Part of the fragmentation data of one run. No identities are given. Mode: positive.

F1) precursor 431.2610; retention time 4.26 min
strong, > 20 %	431.2614
medium, 5–20 %	207.0947,245.1335,415.2268,415.2517,429.2610
weak, ≤ 5 %	97.1030,125.0956,149.1499,153.0866,165.0897,177.1207,206.0797,222.1211,225.1643,227.1118,227.1338,228.1535,247.0809,267.1230,269.1661,285.1278,288.2011,295.2086,323.1617,372.2376,373.1967,378.2764,379.2658,383.2541,385.2897,395.2834,396.2507,397.1924,398.2402,429.1896

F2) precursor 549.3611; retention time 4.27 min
strong, > 20 %	549.3610
medium, 5–20 %	547.2864,547.3301,547.3636
weak, ≤ 5 %	111.0818,127.1116,129.0731,137.0585,149.1055,151.0317,180.0977,181.1136,184.0770,191.1107,233.1073,249.1889,293.1791,307.1075,307.1570,325.1880,335.1697,347.1835,363.1799,371.2311,373.2369,379.2049,401.2216,406.1906,493.3257,503.2933,529.2735,529.3092,534.3085,545.3455,546.2846,546.3397

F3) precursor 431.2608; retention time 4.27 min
strong, > 20 %	431.2599
medium, 5–20 %	245.1395,429.1995,429.2652
weak, ≤ 5 %	93.0723,97.1014,108.0920,121.1024,123.0766,123.1183,127.1069,132.0632,133.0681,141.0964,164.0787,165.1227,201.0905,209.1129,211.1363,227.1204,230.1331,230.1573,245.0673,249.1481,263.2145,315.1313,320.1620,333.2038,362.9775,371.2184,393.2340,395.2443,397.2130,413.2115,415.2287,421.7646

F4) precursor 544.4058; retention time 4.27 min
strong, > 20 %	97.0686,101.0609,109.0635,117.0925,127.0750,141.0901,143.1096,145.1044,175.1365,183.0857,187.1497,233.1747,239.1446,248.1739,251.1781,255.1515,263.1170,267.1554,309.2017,353.2492,378.1790,455.3455,473.3417,477.2530,489.3632,491.2893,506.1053,506.3479,511.2109,525.3397,526.3683,527.2193,527.3804,541.2756,542.3007,544.4047

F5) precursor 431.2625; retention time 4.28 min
strong, > 20 %	431.2594
medium, 5–20 %	245.1356,395.2743,397.2172,415.2307,429.2650
weak, ≤ 5 %	97.1014,113.0951,139.1124,146.0514,149.0951,153.1299,165.0922,171.1062,181.1215,189.1073,190.1117,196.0963,207.1404,227.1258,244.1568,267.1595,295.1480,359.0897,377.2577,377.2813,386.1248,389.2163,389.3083,394.1802,396.2807,399.1775,403.1674,413.1974,417.2513,422.1838

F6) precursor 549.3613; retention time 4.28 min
strong, > 20 %	549.3602
medium, 5–20 %	547.2518,547.2793,547.3563
weak, ≤ 5 %	97.0209,101.0592,143.1042,164.0856,171.1138,195.0898,205.0726,207.1015,213.1128,222.0770,233.0909,249.1489,281.1423,311.2327,323.1940,333.1640,335.2184,351.1070,359.1565,383.2336,412.7310,417.2281,433.2254,433.2700,448.7842,451.1590,489.2811,491.2617,505.3017,512.3063,513.3002,546.3612

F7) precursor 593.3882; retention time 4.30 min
strong, > 20 %	591.3146,593.3863
medium, 5–20 %	590.3859,591.4063
weak, ≤ 5 %	121.1027,155.1067,157.1268,165.0887,211.1452,247.1239,293.2091,306.1671,333.1708,349.1641,351.2033,351.2234,369.1933,377.1992,393.1904,400.2334,421.2200,423.2218,425.0771,435.2302,457.2799,460.2929,507.3031,519.3234,535.2872,537.2982,537.3339,573.3173,574.3347,575.3223,590.2971,590.3337

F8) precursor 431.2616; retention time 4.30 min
strong, > 20 %	431.2601
medium, 5–20 %	107.0825,171.0949,195.1068,233.1230,245.1432,270.1598,327.1164,395.2812,415.2382,429.1926,429.2612
weak, ≤ 5 %	99.0433,125.0588,133.1007,152.1056,165.1006,195.0785,199.1180,205.1036,207.0533,211.1480,213.1541,215.0988,225.1476,227.1102,227.1422,231.1401,249.1873,297.1416,301.1625,309.1351,341.1868,361.1589,376.2442,377.2660

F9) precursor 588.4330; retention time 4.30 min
strong, > 20 %	99.0432,117.0851,123.0861,133.0660,169.0874,171.0938,179.0723,189.1164,227.1293,229.0155,235.1355,249.1406,263.1323,267.0791,267.1053,278.0635,283.1272,291.1781,293.2180,319.1845,336.2604,345.1690,385.2178,388.2690,391.2080,399.2316,429.2274,437.1942,461.2930,534.2814,537.3423,569.3279,585.3347,586.2665,586.3025,588.4312

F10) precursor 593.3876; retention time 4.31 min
strong, > 20 %	591.3145,593.3843
medium, 5–20 %	351.2061,537.3494,590.3873,591.3646
weak, ≤ 5 %	81.0690,107.0871,139.0795,183.0995,202.0868,207.1347,227.1280,244.1322,245.1363,249.1507,255.2550,293.1847,306.1409,309.1751,335.1677,361.2322,370.2515,379.2089,395.2003,402.2262,405.1848,453.2428,478.2476,556.3612,557.2969,560.3214,573.2859,590.2650,590.3203,590.8421

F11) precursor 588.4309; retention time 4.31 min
strong, > 20 %	87.0469,91.0526,95.0835,117.0901,124.0714,125.0525,125.0983,159.1202,169.0727,171.0999,191.1123,191.1436,207.1003,227.1248,243.1327,245.1478,275.1655,279.1154,299.1326,305.1522,323.1502,371.1314,381.2058,385.6734,386.2457,427.0356,446.2244,458.2580,475.2509,501.1721,553.3173,566.2865,571.3017,571.4130,585.3318,586.3278

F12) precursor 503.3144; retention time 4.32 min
strong, > 20 %	503.3164
medium, 5–20 %	99.0464,137.0965,155.1060,163.0775,176.1419,183.0966,218.1069,233.1670,245.1468,317.1565,469.2889,487.3425,500.2755,501.2907
weak, ≤ 5 %	97.0656,119.0972,163.0226,172.1263,181.0459,192.1365,208.1424,225.0150,232.1313,241.0875,286.0894,331.0694,391.2111,415.2159,425.3081,445.2942,448.2527,464.3358,467.2678,469.3269,500.3187

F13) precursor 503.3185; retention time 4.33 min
strong, > 20 %	503.3183
medium, 5–20 %	227.1247,245.1349,483.3430,487.3426,501.2557
weak, ≤ 5 %	91.0546,127.0721,137.0949,167.1018,171.1019,187.0754,191.1081,191.1375,193.0858,209.1281,212.0953,235.1403,249.1581,259.1602,273.0993,277.1761,278.0656,285.1753,293.1763,293.2266,299.1472,307.2353,370.9329,465.2419,466.3098,467.2816,469.2362,487.2964,500.3067,501.2115

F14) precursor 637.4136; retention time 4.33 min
strong, > 20 %	635.3754,637.4112
medium, 5–20 %	121.0653,125.0977,133.0887,139.0405,182.0682,249.1467,283.1431,291.1601,333.1543,351.2169,373.1271,376.6715,391.2085,411.2325,441.1975,607.8532,634.3272,634.3672,635.3293
weak, ≤ 5 %	129.0775,132.9808,143.0912,168.0776,195.1767,245.1375,257.1525,279.1669,295.1602,307.1465,401.2005,414.1400,456.7187,549.2341,635.2299

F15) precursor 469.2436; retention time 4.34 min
strong, > 20 %	467.2242,469.2393
medium, 5–20 %	81.0708,125.0927,143.1054,144.1070,147.1156,153.0856,173.1105,183.1025,185.1375,207.1038,207.1309,209.1472,225.1132,227.1282,241.1342,263.1066,267.1598,293.2082,391.1451,391.2456,405.0436,433.3205,435.2443,435.2817,436.2368,449.2563,451.2568,451.3156,452.2402,453.3268,454.3026,455.2353,466.2537,467.1662

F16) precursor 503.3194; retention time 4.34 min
strong, > 20 %	503.3171
medium, 5–20 %	125.0629,135.0828,135.1195,227.1288,245.1386,282.1832,299.1526,421.2905,449.3295,469.2426,483.2644,487.2916,501.2469,501.3220
weak, ≤ 5 %	153.1230,179.1090,182.0534,182.1136,191.1058,229.1305,255.0824,264.1573,277.1154,278.2635,322.1230,356.2068,357.1519,388.1863,427.1528,441.2980,443.2794,466.2556,467.2613,471.2609,471.7316

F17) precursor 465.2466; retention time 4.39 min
strong, > 20 %	125.0968,463.2359,463.2621,463.2976,465.2449
medium, 5–20 %	137.0664,137.0938,140.1046,143.1036,153.0921,163.1174,165.0688,184.0703,185.0351,191.1440,213.1264,245.1315,255.1196,292.1898,301.1357,305.1382,308.1143,308.2124,345.2079,350.1664,361.1667,385.1779,416.1675,417.1596,417.2166,429.2629,432.2098,445.2559,445.2945,447.2917,462.3178

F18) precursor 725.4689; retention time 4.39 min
strong, > 20 %	184.0795,723.4041,725.4716
medium, 5–20 %	167.0753,193.1187,213.1100,217.1531,259.1889,274.9364,293.7640,321.2089,324.1114,337.9859,374.2361,383.1579,383.2459,392.2113,397.2513,421.7021,423.1914,449.2097,455.2299,473.2651,502.2574,542.1909,570.3034,647.3086,663.4547,674.4066,674.7634,694.3969,705.4119,722.3903,722.4607,723.3190,723.4812

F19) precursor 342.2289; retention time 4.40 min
strong, > 20 %	170.1169,307.2059,342.2300
medium, 5–20 %	99.0425,99.0793,109.0251,109.0961,118.0630,121.1054,141.0818,143.0928,145.1035,147.1180,156.1135,159.1037,163.1098,167.1580,171.1217,201.0216,209.1137,211.1572,227.1517,245.1716,247.0871,259.1824,263.0774,264.1015,288.1474,291.1976,298.2346,305.1727,309.2031,323.1495,323.2260,324.2236,325.1935

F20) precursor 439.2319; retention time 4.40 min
strong, > 20 %	437.2598,439.2306
medium, 5–20 %	112.1102,135.0891,137.0974,139.1090,141.0686,159.1107,166.0940,171.0628,179.1700,181.0926,189.1512,219.1200,223.1149,233.1358,237.1832,251.1306,254.1095,264.1617,266.0951,268.1693,294.1106,295.1194,300.1807,301.1783,312.1326,341.2078,365.2481,389.2616,395.2228,402.2267,422.2786,436.2786,436.3173,437.2188

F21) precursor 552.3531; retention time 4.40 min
strong, > 20 %	184.0799,290.2076,335.1805,549.3016,549.3431,549.3776,550.3108,550.3597,550.3858,552.3488
medium, 5–20 %	95.0638,107.0844,125.0608,126.0533,129.0516,139.0866,143.1072,151.1140,153.0888,163.0718,175.1019,181.1180,186.0849,207.1381,229.1514,273.1840,317.1722,324.1685,329.2038,337.2008,344.6514,373.2242,439.2581,533.3055,534.3087,535.3228

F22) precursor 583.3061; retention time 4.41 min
strong, > 20 %	285.0221,580.3499,581.2573,581.3654,583.3056
medium, 5–20 %	79.0563,109.1105,115.0548,125.0602,130.0647,131.0829,149.0873,153.1143,159.1189,167.1043,184.0899,185.0766,207.1363,208.1410,279.1263,286.0222,309.2189,340.1967,375.2550,379.2133,412.1991,438.2473,455.7515,464.2696,491.2958,493.3506,523.3094,529.3488,549.2880,569.3730,580.8159

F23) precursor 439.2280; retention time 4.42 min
strong, > 20 %	437.2790,439.2294
medium, 5–20 %	139.1111,186.1299,189.1164,201.1324,211.0929,219.1057,231.1392,233.1386,280.1600,293.1165,294.1144,361.1313,437.2213
weak, ≤ 5 %	81.0775,107.0871,121.1028,136.1194,143.1046,152.1132,163.0508,177.1350,187.1492,227.1011,239.0688,242.1043,259.1945,262.1484,265.1682,277.1008,299.6792,314.1341,425.2151,425.2859,430.2540

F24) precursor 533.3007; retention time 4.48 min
strong, > 20 %	125.0986,213.1109,249.1431,387.2394,419.2367,477.2586,517.3181,530.3283,531.2490,531.2886,531.3224,533.3077
medium, 5–20 %	143.0924,153.9966,171.0821,183.0952,193.1208,211.1714,228.1297,254.1542,273.1087,275.1314,285.0191,303.1584,309.1754,319.0998,323.1253,345.1891,369.2243,401.2263,477.2813,479.3191,483.3047,496.2822,499.2992,530.3729

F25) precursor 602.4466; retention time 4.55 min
strong, > 20 %	93.0719,103.0751,117.0897,146.0979,147.1226,149.1082,151.0764,159.1205,161.1114,189.1133,207.1239,213.0969,219.1360,245.0863,249.0626,272.1706,287.1498,299.1301,387.2161,401.2003,417.2057,421.2334,483.2365,536.3262,547.3610,549.3320,567.3026,572.3191,585.3842,585.4115,586.3443,586.4240,599.2322,599.3294,600.3506,602.4545

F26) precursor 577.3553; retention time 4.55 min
strong, > 20 %	293.2183,505.3338,574.3458,575.3207
medium, 5–20 %	83.0849,107.0834,123.0448,125.0976,135.0846,137.0980,167.1018,193.0709,207.0881,213.1121,227.1243,252.1588,267.1540,347.1847,363.1496,371.1661,387.1900,401.2112,405.2289,419.2471,435.2183,461.2512,462.2430,462.7555,470.2409,521.3464,523.3282,525.3524,539.2861,543.3804,574.2959,574.4006

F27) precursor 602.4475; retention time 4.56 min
strong, > 20 %	115.0746,117.0912,153.0938,169.1079,175.1314,227.1202,245.1487,249.1473,283.1565,585.3214,585.4260,586.4152,599.2693,599.3477,600.3255,602.4471
medium, 5–20 %	83.0814,91.0524,118.0938,126.0942,171.0729,199.1284,245.0641,296.1375,305.1681,333.2024,347.1889,356.6521,371.2309,387.2280,403.2086,415.2173,543.3115,573.8364,583.3459,599.2272

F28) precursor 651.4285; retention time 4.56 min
strong, > 20 %	651.4250
medium, 5–20 %	121.0634,153.0898,171.0974,411.2354,631.3084,649.3418,649.4068
weak, ≤ 5 %	143.1039,187.1089,207.0926,208.1108,213.1457,224.0755,267.1192,283.0687,300.2074,301.1576,309.2240,318.2451,322.6698,341.2646,363.1485,387.1657,409.2402,418.2305,450.2636,461.2579,482.1515,521.7643,534.1638,541.2993,591.3021,633.3870,637.3772,649.2617

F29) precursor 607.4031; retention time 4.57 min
strong, > 20 %	607.4034
medium, 5–20 %	245.1386,605.3622,605.4062
weak, ≤ 5 %	81.0376,99.0423,125.0950,129.1015,136.0586,151.1189,161.0978,171.1042,173.1182,184.0831,189.1268,201.1139,209.1604,213.1060,245.0711,277.1411,335.2245,336.1602,343.1604,365.1595,397.2178,406.2151,407.2310,429.2108,469.3304,492.2745,533.2316,541.3011,557.3264,588.3961,591.3466,605.3157

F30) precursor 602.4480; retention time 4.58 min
strong, > 20 %	117.0909,175.1311,233.1757,585.4139,599.3276,602.4398
medium, 5–20 %	125.0925,143.1047,155.1448,157.0803,159.0610,171.1074,219.0983,245.0705,290.6788,291.1129,291.2118,292.2117,305.1821,335.2376,351.1558,355.1222,357.2445,359.1822,385.2212,415.2219,471.2514,565.3458,569.3326,585.3226,586.4252,586.6650,599.2680,599.3629,600.2370,600.3296

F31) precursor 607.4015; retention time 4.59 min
strong, > 20 %	607.4030
medium, 5–20 %	141.0900,604.2999,605.3846
weak, ≤ 5 %	81.0467,97.0674,111.0817,121.1019,151.0743,165.0830,184.0693,191.0699,209.1558,213.1753,221.1131,253.1980,271.1648,282.1624,283.1465,285.1659,299.2327,314.2149,342.1745,375.1638,375.1999,381.2238,385.2618,456.2296,458.2095,466.2436,571.2977,588.3969,592.3444,604.1503,604.3852,605.2894

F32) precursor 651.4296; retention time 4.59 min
strong, > 20 %	651.4308
medium, 5–20 %	123.0452,227.1179,335.1808,648.4088,649.2979,649.3540
weak, ≤ 5 %	170.1117,171.0996,177.1215,189.1081,209.1528,251.1587,259.1142,260.1354,265.1028,292.1117,307.1909,317.0770,325.1604,333.1970,341.2211,387.2507,410.1740,415.2314,416.2246,432.2504,443.1917,446.3409,550.2975,562.3272,613.3244,621.2697,630.3188,635.3232,648.3435

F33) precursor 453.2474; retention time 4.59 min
strong, > 20 %	451.2696,453.2471
medium, 5–20 %	119.0896,132.1058,143.1025,144.0434,149.0965,150.1206,151.1139,154.0782,156.0154,159.1170,173.0562,173.0986,181.1184,191.1055,195.0301,205.1015,227.1271,239.1294,240.1405,247.1283,259.1275,259.1648,267.1015,269.1521,279.1618,285.0254,291.1606,335.9669,351.2103,387.6706,407.6928,419.2728,433.2681,445.1611

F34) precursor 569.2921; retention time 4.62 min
strong, > 20 %	569.2938
medium, 5–20 %	209.1554,277.1782,381.1849,566.3716,567.3094,567.3369
weak, ≤ 5 %	109.0994,143.1063,149.1212,157.0835,167.1064,185.1272,189.1175,240.1197,243.1180,245.1398,251.1321,267.1650,315.1169,323.1990,328.1587,353.1966,369.2019,385.3138,395.2036,409.2164,415.2096,533.3241,535.3356,537.3306,550.2894,552.3127,553.3892,560.8148,566.2969

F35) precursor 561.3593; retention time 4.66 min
strong, > 20 %	559.3168,561.3553
medium, 5–20 %	177.0905,227.1291,505.3161,523.3632,527.2874,541.2947,543.3856,546.3522,547.3392
weak, ≤ 5 %	123.0784,125.0956,143.0988,193.1187,213.1091,227.1672,233.1735,245.1365,260.1713,291.2176,333.1949,355.2137,359.1988,369.2260,373.2216,387.2357,447.2640,525.3001,526.3007,541.3842,542.4115,543.2853,543.3210,558.3341,558.4111

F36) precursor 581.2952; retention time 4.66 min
strong, > 20 %	463.2627,578.3546,579.3464,581.2908
medium, 5–20 %	110.1016,125.0982,136.0954,151.1173,163.0738,163.1207,165.9738,193.1308,221.1633,235.1241,243.1290,249.1241,261.0457,289.1603,311.1834,314.1755,335.2238,363.2139,379.2047,387.2420,394.2330,395.2049,419.2592,436.2426,437.2494,451.2524,482.2285,491.7228,521.3054,543.3314,565.3054,578.3091

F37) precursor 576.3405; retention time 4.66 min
strong, > 20 %	102.0659,125.0968,143.1048,151.1128,188.1222,191.1004,205.1222,227.1287,227.1637,228.1335,245.1423,319.1966,335.2149,355.2090,373.2066,386.2640,388.2520,461.2495,499.2913,521.3581,523.4090,539.3475,542.3343,557.3380,559.3195,573.2924,573.3362,574.2771,574.3522
medium, 5–20 %	189.1208,245.0767,245.2081,356.2156,389.2820,418.2620,485.3346

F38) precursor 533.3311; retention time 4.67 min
strong, > 20 %	184.0737,213.1064,518.3233,531.3003,531.3527,533.3259
medium, 5–20 %	141.0906,191.1465,197.1089,225.1252,227.1286,233.1224,249.1400,275.1596,307.2160,309.1711,317.1041,320.1512,325.1054,333.1681,355.2172,373.2224,374.2742,387.2535,393.1860,393.2226,431.2019,450.2812,473.3187,497.3055,505.3107,513.2783,515.3154,517.2370,530.3395,531.0712

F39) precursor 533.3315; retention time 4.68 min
strong, > 20 %	143.1053,231.1226,373.2210,515.3250,531.2805,531.3304,533.3252
medium, 5–20 %	107.0860,125.0970,149.0997,167.1018,171.0987,181.0885,184.0738,189.1118,217.1453,227.1267,277.1787,347.2168,359.1868,369.2286,372.1591,387.2388,432.2416,435.2415,473.2952,483.3049,495.2958,497.3105,516.3177,517.2748,519.3163,523.2592,530.3054,530.3477,531.3710

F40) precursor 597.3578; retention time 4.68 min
strong, > 20 %	594.3353,595.3451,597.3603
medium, 5–20 %	137.0552,139.0739,145.1000,146.1008,165.0862,167.1078,173.1163,177.0903,182.0982,209.1575,211.1318,217.1520,267.1457,272.1682,281.0936,285.1549,302.1384,319.1852,322.0605,331.1961,334.2078,353.2314,371.2334,409.2708,436.1676,453.2463,495.3399,541.2692,579.2972,579.3651,580.1220,594.3987,595.2719
